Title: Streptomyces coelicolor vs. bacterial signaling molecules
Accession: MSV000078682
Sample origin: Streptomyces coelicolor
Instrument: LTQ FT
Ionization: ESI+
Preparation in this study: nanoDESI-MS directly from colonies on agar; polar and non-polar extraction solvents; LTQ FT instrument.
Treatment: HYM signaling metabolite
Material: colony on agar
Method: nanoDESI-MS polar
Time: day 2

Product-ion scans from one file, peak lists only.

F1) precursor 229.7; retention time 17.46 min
#M/Z;Intensity
69.9;456
85.9;69
112.9;42
113.9;148
114.9;357
115.9;999
116.9;64
133.0;38
140.9;62
159.0;399
166.0;99
180.9;356
182.0;58
183.0;301
184.1;431
184.9;32
186.0;572
188.0;30
194.0;64
200.0;169
200.9;40
209.0;51
211.0;569
212.1;982
213.1;373
220.7;99

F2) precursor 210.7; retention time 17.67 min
#M/Z;Intensity
69.8;143
85.9;125
97.9;42
109.9;677
111.0;46
123.9;31
138.0;39
139.9;37
150.1;47
155.1;50
164.0;62
166.0;85
166.9;43
169.0;54
182.0;99
183.1;500
192.1;999
193.0;231
194.0;155
200.5;34
201.1;53

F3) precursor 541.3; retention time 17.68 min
#M/Z;Intensity
360.1;149
378.2;139
394.1;145
409.1;84
411.2;90
421.1;107
423.3;93
425.2;259
426.3;138
440.3;91
441.3;153
443.3;90
450.1;115
478.1;99
480.2;184
481.2;101
482.3;106
496.2;208
497.2;172
504.1;97
505.2;137
510.3;99
522.2;999
523.3;838
524.3;240
530.8;138
531.4;133
532.0;139

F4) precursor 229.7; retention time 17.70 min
#M/Z;Intensity
69.9;377
86.0;69
113.9;165
114.9;363
115.9;999
116.9;57
129.0;33
133.0;35
139.0;39
140.9;108
156.0;35
159.0;390
166.0;86
170.0;33
181.0;303
183.0;327
184.0;478
185.0;48
186.0;486
194.1;56
200.0;166
201.0;52
208.5;34
211.0;640
212.0;959
213.0;335
219.6;37
220.5;64

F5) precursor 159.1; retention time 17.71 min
#M/Z;Intensity
69.9;181
97.0;39
113.0;349
113.9;36
114.9;999
141.0;141
142.0;49

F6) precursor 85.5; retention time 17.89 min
#M/Z;Intensity
56.8;999
63.8;35
66.6;58
67.1;37
68.0;185
68.8;711
75.4;33

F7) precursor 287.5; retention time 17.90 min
#M/Z;Intensity
115.9;91
154.9;55
156.0;45
156.9;47
189.1;50
197.0;42
208.0;83
211.1;43
218.9;72
226.1;134
227.1;152
228.0;32
229.0;45
240.0;58
240.9;999
242.0;52
244.0;36
245.1;32
251.0;57
252.1;63
258.1;60
268.1;394
269.1;669
270.0;160
271.0;98
277.8;136
278.7;42

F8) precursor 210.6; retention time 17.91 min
#M/Z;Intensity
69.9;174
85.9;128
95.0;33
96.0;35
98.0;49
109.9;671
110.9;50
124.0;33
138.0;58
140.0;39
150.1;41
155.0;59
164.0;71
165.0;41
166.0;75
167.0;47
167.9;32
182.1;116
183.1;572
192.1;999
193.0;246
194.0;195
200.9;82

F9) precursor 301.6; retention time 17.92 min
#M/Z;Intensity
115.9;86
132.0;109
142.9;80
143.9;83
170.9;112
182.0;93
186.0;273
203.9;130
211.0;90
212.1;89
237.9;71
241.2;81
245.0;463
253.9;146
255.0;162
256.0;358
257.1;72
258.0;119
266.0;85
270.9;113
273.2;86
282.0;204
283.0;999
284.0;979
285.0;201
291.6;136
292.4;260
293.3;71

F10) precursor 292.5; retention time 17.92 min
#M/Z;Intensity
98.2;59
129.4;37
130.1;54
145.0;94
193.1;113
207.0;62
210.7;64
219.5;84
220.4;95
233.9;112
235.5;250
237.5;71
247.3;48
255.6;109
256.3;120
260.7;198
267.2;118
267.8;326
269.2;751
270.2;147
271.1;117
276.7;99
277.7;72
278.5;263
282.6;999
283.2;339
283.7;803
284.6;546

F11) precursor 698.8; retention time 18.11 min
#M/Z;Intensity
453.3;86
512.2;207
517.2;106
550.1;104
551.4;284
552.4;74
557.4;82
566.0;122
567.2;77
568.2;107
582.3;88
583.3;154
633.2;225
634.3;70
637.1;72
639.2;91
652.5;90
653.3;294
654.3;153
655.3;599
661.2;72
662.1;115
663.3;78
675.3;73
679.3;999
680.4;672
681.3;237
682.2;108

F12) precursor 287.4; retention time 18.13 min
#M/Z;Intensity
115.9;184
154.9;64
156.0;30
189.1;40
196.9;40
200.0;45
211.0;40
218.9;92
226.1;51
227.1;141
240.1;80
240.9;999
242.1;56
243.1;37
251.0;38
252.1;48
268.1;272
269.0;374
270.1;100
271.2;71
277.7;34
278.2;52
